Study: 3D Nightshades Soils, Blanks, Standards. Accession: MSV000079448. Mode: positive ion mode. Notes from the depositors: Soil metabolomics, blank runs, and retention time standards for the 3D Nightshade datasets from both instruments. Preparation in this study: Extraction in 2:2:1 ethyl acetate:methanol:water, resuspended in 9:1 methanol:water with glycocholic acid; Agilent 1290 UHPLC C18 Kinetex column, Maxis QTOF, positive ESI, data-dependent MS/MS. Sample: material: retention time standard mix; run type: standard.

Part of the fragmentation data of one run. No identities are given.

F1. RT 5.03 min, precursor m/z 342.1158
msms = [
    (212.1056,0.120),
    (240.0657,0.109),
    (242.1140,0.059),
    (258.0764,0.112),
    (268.0953,1.000),
    (269.0976,0.216),
    (280.0631,0.073),
    (281.0711,0.035),
    (292.0917,0.034),
    (298.0726,0.072),
    (305.0804,0.136),
    (314.0825,0.207),
    (315.0878,0.037),
    (316.0840,0.041),
    (317.0876,0.033),
    (319.0936,0.177),
    (324.0514,0.042),
    (328.0972,0.328),
    (329.1010,0.043),
    (330.0294,0.034),
    (333.1106,0.349),
    (342.1141,0.287)
]

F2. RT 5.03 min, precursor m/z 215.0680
msms = [
    (162.0895,0.575),
    (184.1073,1.000),
    (190.0857,0.387),
    (204.0597,0.369),
    (212.1035,0.791),
    (213.1051,0.453)
]

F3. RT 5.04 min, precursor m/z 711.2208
msms = [
    (240.0653,0.045),
    (258.0804,0.043),
    (276.0865,0.029),
    (280.0644,0.030),
    (298.0710,0.033),
    (310.0745,0.022),
    (336.1180,0.199),
    (337.1207,0.063),
    (370.0570,0.079),
    (388.0638,0.035),
    (398.0892,1.000),
    (399.0919,0.215),
    (400.0919,0.044),
    (416.0993,0.459),
    (417.1036,0.086)
]

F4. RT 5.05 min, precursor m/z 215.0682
msms = [
    (162.0884,0.272),
    (184.1107,0.498),
    (190.0846,0.390),
    (212.1037,1.000),
    (213.1094,0.243)
]

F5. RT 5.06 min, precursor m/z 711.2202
msms = [
    (258.0755,0.073),
    (316.0821,0.038),
    (336.1199,0.152),
    (337.1209,0.055),
    (370.0560,0.062),
    (388.0608,0.056),
    (398.0892,1.000),
    (399.0911,0.270),
    (400.0981,0.058),
    (416.0989,0.345),
    (417.1047,0.094),
    (418.1017,0.047)
]

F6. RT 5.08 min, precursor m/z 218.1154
msms = [
    (162.0873,0.388),
    (184.1080,0.221),
    (190.0465,0.173),
    (190.0839,0.359),
    (200.1025,0.230),
    (204.0600,0.333),
    (212.1028,0.147),
    (218.1163,1.000)
]

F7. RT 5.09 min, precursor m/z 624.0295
msms = [
    (331.9518,0.028),
    (393.9669,0.031),
    (413.9739,0.029),
    (455.9860,0.044),
    (475.9934,0.032),
    (477.9870,0.070),
    (540.0035,0.130),
    (541.0063,0.020),
    (558.0145,0.054),
    (622.0286,1.000),
    (624.0372,0.021)
]

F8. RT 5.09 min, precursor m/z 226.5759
msms = [
    (101.9507,0.367),
    (162.5305,0.469),
    (180.5350,0.441),
    (184.1119,0.434),
    (185.5445,0.367),
    (189.5440,1.000),
    (194.5542,0.605),
    (203.5586,0.465)
]

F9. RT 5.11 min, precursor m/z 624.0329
msms = [
    (393.9690,0.052),
    (413.9763,0.029),
    (415.9706,0.026),
    (455.9867,0.032),
    (475.9919,0.040),
    (477.9881,0.079),
    (540.0032,0.172),
    (558.0145,0.060),
    (622.0283,1.000),
    (624.0303,0.031)
]

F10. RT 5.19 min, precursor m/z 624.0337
msms = [
    (331.9512,0.021),
    (351.9560,0.026),
    (393.9695,0.031),
    (415.9705,0.033),
    (455.9852,0.034),
    (475.9923,0.029),
    (477.9861,0.051),
    (540.0048,0.130),
    (558.0150,0.053),
    (622.0287,1.000),
    (624.0327,0.029)
]

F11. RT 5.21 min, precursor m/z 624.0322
msms = [
    (331.9517,0.024),
    (351.9560,0.022),
    (393.9688,0.046),
    (413.9724,0.032),
    (415.9713,0.026),
    (455.9859,0.021),
    (475.9917,0.029),
    (477.9868,0.060),
    (540.0052,0.125),
    (558.0144,0.054),
    (622.0280,1.000),
    (624.0348,0.031)
]

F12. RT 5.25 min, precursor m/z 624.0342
msms = [
    (393.9669,0.043),
    (413.9753,0.023),
    (415.9707,0.024),
    (455.9877,0.036),
    (475.9930,0.032),
    (477.9877,0.050),
    (540.0049,0.132),
    (541.0084,0.026),
    (558.0146,0.047),
    (622.0291,1.000),
    (624.0312,0.027)
]

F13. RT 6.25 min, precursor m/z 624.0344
msms = [
    (290.9248,0.021),
    (331.9553,0.031),
    (351.9584,0.031),
    (393.9701,0.044),
    (413.9746,0.024),
    (415.9700,0.026),
    (455.9850,0.038),
    (475.9947,0.032),
    (477.9874,0.060),
    (540.0054,0.151),
    (558.0164,0.060),
    (622.0286,1.000)
]

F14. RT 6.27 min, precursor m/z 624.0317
msms = [
    (289.9383,0.020),
    (393.9668,0.040),
    (413.9769,0.024),
    (415.9693,0.026),
    (455.9873,0.026),
    (475.9905,0.036),
    (477.9854,0.066),
    (540.0051,0.160),
    (558.0145,0.050),
    (622.0284,1.000),
    (624.0365,0.028)
]

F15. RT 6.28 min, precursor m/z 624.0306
msms = [
    (289.9398,0.020),
    (331.9500,0.024),
    (351.9598,0.023),
    (393.9702,0.047),
    (413.9745,0.029),
    (455.9840,0.034),
    (475.9937,0.042),
    (477.9861,0.053),
    (540.0053,0.128),
    (558.0165,0.055),
    (622.0289,1.000),
    (624.0337,0.026)
]

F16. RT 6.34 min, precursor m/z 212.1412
msms = [
    (120.0786,0.438),
    (135.1034,0.178),
    (169.0864,0.080),
    (170.0932,0.212),
    (171.0976,0.074),
    (212.1414,1.000)
]

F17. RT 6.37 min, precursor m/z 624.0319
msms = [
    (289.9391,0.023),
    (331.9539,0.029),
    (351.9592,0.037),
    (393.9694,0.032),
    (413.9746,0.027),
    (455.9862,0.053),
    (475.9908,0.036),
    (477.9884,0.059),
    (540.0051,0.138),
    (541.0082,0.026),
    (558.0156,0.048),
    (622.0290,1.000)
]

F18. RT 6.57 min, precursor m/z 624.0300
msms = [
    (331.9504,0.020),
    (393.9703,0.042),
    (455.9852,0.036),
    (475.9937,0.031),
    (477.9879,0.062),
    (540.0041,0.138),
    (558.0151,0.070),
    (622.0283,1.000),
    (624.0302,0.021)
]

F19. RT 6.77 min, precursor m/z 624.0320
msms = [
    (331.9518,0.024),
    (351.9562,0.029),
    (393.9684,0.044),
    (413.9737,0.032),
    (415.9729,0.032),
    (455.9886,0.029),
    (475.9900,0.043),
    (477.9873,0.091),
    (540.0038,0.167),
    (558.0135,0.057),
    (622.0291,1.000),
    (624.0286,0.027)
]

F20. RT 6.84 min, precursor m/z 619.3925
msms = [
    (125.9879,0.073),
    (274.9301,0.074),
    (287.9446,0.116),
    (289.9413,0.132),
    (291.9343,0.085),
    (311.9416,0.101),
    (331.9568,0.147),
    (333.9465,0.082),
    (349.9703,0.100),
    (351.9594,0.086),
    (352.9465,0.072),
    (393.9693,0.279),
    (413.9718,0.150),
    (415.9700,0.204),
    (455.9852,0.301),
    (457.9801,0.171),
    (475.9906,0.307),
    (477.9903,0.382),
    (507.3960,0.086),
    (540.0047,1.000),
    (541.0041,0.141),
    (558.0129,0.606)
]

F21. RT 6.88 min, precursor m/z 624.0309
msms = [
    (331.9500,0.026),
    (393.9695,0.046),
    (413.9765,0.034),
    (455.9868,0.033),
    (475.9897,0.039),
    (477.9901,0.054),
    (540.0051,0.135),
    (558.0164,0.044),
    (622.0292,1.000),
    (624.0309,0.033)
]

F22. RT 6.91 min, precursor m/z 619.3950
msms = [
    (289.9390,0.088),
    (331.9528,0.110),
    (333.9508,0.059),
    (349.9615,0.065),
    (351.9591,0.104),
    (352.9469,0.056),
    (373.9572,0.091),
    (393.9697,0.205),
    (395.9660,0.068),
    (411.9803,0.075),
    (413.9760,0.184),
    (414.9628,0.064),
    (415.9705,0.197),
    (435.9836,0.053),
    (455.9854,0.131),
    (457.9823,0.067),
    (475.9927,0.175),
    (477.9857,0.446),
    (507.3987,0.115),
    (540.0045,1.000),
    (541.0115,0.079),
    (558.0146,0.238)
]

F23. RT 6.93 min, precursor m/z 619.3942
msms = [
    (125.9897,0.103),
    (267.9423,0.066),
    (274.9293,0.072),
    (288.9285,0.124),
    (289.9421,0.163),
    (291.9418,0.069),
    (292.9289,0.064),
    (329.9514,0.073),
    (331.9533,0.214),
    (351.9581,0.099),
    (353.9522,0.103),
    (393.9668,0.278),
    (395.9642,0.074),
    (413.9770,0.209),
    (415.9706,0.280),
    (455.9853,0.265),
    (475.9911,0.283),
    (477.9893,0.567),
    (478.9864,0.069),
    (540.0044,1.000),
    (541.0062,0.184),
    (558.0176,0.406)
]

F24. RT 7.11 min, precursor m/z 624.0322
msms = [
    (289.9424,0.025),
    (331.9522,0.043),
    (393.9708,0.044),
    (413.9736,0.025),
    (455.9872,0.031),
    (475.9905,0.042),
    (477.9885,0.082),
    (540.0056,0.133),
    (558.0145,0.059),
    (622.0292,1.000),
    (624.0325,0.024)
]

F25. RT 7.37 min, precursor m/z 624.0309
msms = [
    (331.9517,0.029),
    (351.9582,0.023),
    (393.9700,0.044),
    (413.9745,0.026),
    (415.9702,0.024),
    (455.9870,0.043),
    (475.9912,0.040),
    (477.9863,0.080),
    (540.0051,0.167),
    (541.0084,0.026),
    (558.0143,0.059),
    (622.0287,1.000),
    (624.0371,0.028)
]

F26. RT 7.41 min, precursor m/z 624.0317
msms = [
    (125.9904,0.024),
    (289.9406,0.029),
    (331.9530,0.036),
    (393.9673,0.042),
    (413.9770,0.040),
    (415.9717,0.035),
    (455.9850,0.045),
    (475.9942,0.038),
    (477.9866,0.071),
    (540.0028,0.158),
    (541.0081,0.023),
    (558.0157,0.064),
    (622.0278,1.000),
    (624.0333,0.033)
]

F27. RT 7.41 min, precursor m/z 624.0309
msms = [
    (289.9386,0.034),
    (331.9514,0.027),
    (351.9578,0.022),
    (373.9613,0.020),
    (393.9666,0.054),
    (413.9733,0.035),
    (415.9699,0.030),
    (455.9844,0.050),
    (475.9899,0.051),
    (477.9877,0.067),
    (540.0042,0.179),
    (558.0143,0.062),
    (622.0280,1.000),
    (624.0331,0.040)
]

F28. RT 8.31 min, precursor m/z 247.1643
msms = [
    (107.0584,0.058),
    (124.0853,1.000),
    (125.0878,0.087),
    (148.0847,0.216),
    (149.0871,0.039),
    (165.1107,0.248),
    (245.0971,0.053)
]

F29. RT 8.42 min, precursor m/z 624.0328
msms = [
    (331.9510,0.025),
    (393.9676,0.045),
    (413.9744,0.026),
    (415.9714,0.022),
    (455.9862,0.037),
    (475.9928,0.038),
    (477.9864,0.066),
    (540.0041,0.140),
    (541.0102,0.025),
    (558.0154,0.049),
    (622.0283,1.000),
    (624.0342,0.046)
]

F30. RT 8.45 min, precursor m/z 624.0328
msms = [
    (289.9352,0.022),
    (393.9681,0.042),
    (413.9734,0.040),
    (415.9702,0.034),
    (455.9875,0.035),
    (457.9857,0.021),
    (475.9922,0.036),
    (477.9885,0.051),
    (540.0049,0.161),
    (541.0056,0.030),
    (558.0170,0.049),
    (622.0283,1.000),
    (624.0364,0.031)
]
